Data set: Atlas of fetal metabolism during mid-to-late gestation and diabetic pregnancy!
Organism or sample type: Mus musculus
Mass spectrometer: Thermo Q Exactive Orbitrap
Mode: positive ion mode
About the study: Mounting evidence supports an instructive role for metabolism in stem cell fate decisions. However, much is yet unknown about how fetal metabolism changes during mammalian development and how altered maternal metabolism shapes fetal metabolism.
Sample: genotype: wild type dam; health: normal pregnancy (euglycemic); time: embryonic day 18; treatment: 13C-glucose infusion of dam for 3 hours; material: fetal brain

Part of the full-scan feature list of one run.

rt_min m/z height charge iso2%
4.68 514.3099 4.9e4 1 -
4.68 204.1381 4.9e4 - -
4.68 174.1119 3.9e4 - -
4.68 122.0688 3.8e4 - -
4.68 191.1019 3.2e4 - -
4.68 446.0681 3.0e4 - -
4.68 213.0747 2.1e4 - -
4.68 282.0992 2.0e4 - -
4.73 132.1416 1.7e5 - -
4.73 204.1993 1.6e5 - -
4.73 204.1301 1.3e5 - -
4.73 445.1627 9.8e4 - -
4.73 150.1060 8.2e4 - -
4.73 204.1352 8.1e4 - -
4.73 217.1173 6.4e4 - -
4.73 186.1118 5.7e4 - -
4.73 292.1489 5.3e4 - -
4.73 206.2076 3.7e4 - -
4.73 292.1011 3.2e4 - -
4.73 471.2039 3.0e4 - -
4.73 206.0495 2.1e4 - -
4.73 394.1872 1.7e4 - -
4.73 371.2159 1.1e4 - -
4.78 320.1800 1.6e5 - -
4.78 132.0606 1.5e5 - -
4.78 204.0457 1.1e5 - -
4.78 150.0084 1.1e5 - -
4.78 132.1128 5.2e4 - -
4.78 427.1062 4.6e4 - -
4.78 106.0862 2.6e4 - -
4.78 172.0396 2.6e4 - -
4.78 166.0526 1.7e4 - -
4.83 118.0784 1.7e5 - -
4.83 118.0949 1.5e5 - -
4.83 150.0782 1.5e5 - -
4.83 150.0528 1.3e5 - -
4.83 118.0917 1.2e5 - -
4.83 150.0101 9.7e4 - -
4.83 338.1363 7.7e4 - -
4.83 132.0865 7.7e4 - -
4.83 172.0597 7.5e4 - -
4.83 150.0659 6.8e4 - -
4.83 150.0453 6.5e4 - -
4.83 388.1879 6.2e4 - -
4.83 150.0708 5.8e4 - -
4.83 204.1441 5.7e4 - -
4.83 194.0217 5.6e4 - -
4.83 150.0323 4.2e4 - -
4.83 227.0418 2.9e4 - -
4.83 392.1462 2.5e4 - -
4.83 159.0759 2.2e4 - -
4.83 184.0633 2.1e4 - -
4.83 339.6193 2.0e4 - -
4.83 405.1077 1.9e4 - -
4.83 468.2418 1.9e4 - -
4.83 117.0657 1.8e4 - -
4.83 72.0812 1.8e4 - -
4.89 127.0724 1.4e5 - -
4.89 418.1370 1.2e5 1 -
4.89 400.1810 8.5e4 - -
4.89 204.1583 7.8e4 - -
4.89 235.1641 5.9e4 - -
4.89 102.0551 5.4e4 - -
4.89 502.1551 4.4e4 - -
4.89 176.1388 4.3e4 - -
4.89 204.1020 4.1e4 - -
4.89 321.2003 2.8e4 - -
4.89 197.0582 2.5e4 - -
4.89 257.0731 2.5e4 - -
4.89 251.0533 2.3e4 - -
4.89 201.1953 2.2e4 - -
4.89 170.0416 2.1e4 - -
4.89 734.5632 1.8e4 - -
4.89 439.1916 1.7e4 - -
4.89 265.1536 1.6e4 - -
4.89 231.1425 1.6e4 - -
4.94 213.1224 1.8e5 - -
4.94 118.0803 1.2e5 - -
4.94 136.0422 1.1e5 - -
4.94 118.0766 1.1e5 - -
4.94 150.0364 9.9e4 - -
4.94 423.1811 7.8e4 - -
4.94 341.1341 7.1e4 - -
4.94 227.0630 5.7e4 - -
4.94 117.9835 3.6e4 - -
4.94 270.1436 3.4e4 - -
4.94 559.1483 3.0e4 - -
4.94 336.1752 2.6e4 - -
4.94 332.0949 2.5e4 - -
4.94 192.0965 2.2e4 - -
4.94 84.0811 1.5e4 - -
4.94 405.1563 1.5e4 - -
5.00 243.0520 1.8e5 1 -
5.00 119.0159 1.2e5 - -
5.00 249.0599 6.0e4 - -
5.00 118.0653 5.8e4 - -
5.00 252.1614 3.0e4 - -
5.00 431.1669 3.0e4 - -
5.00 252.1077 1.8e4 - -
5.00 486.2789 1.5e4 - -
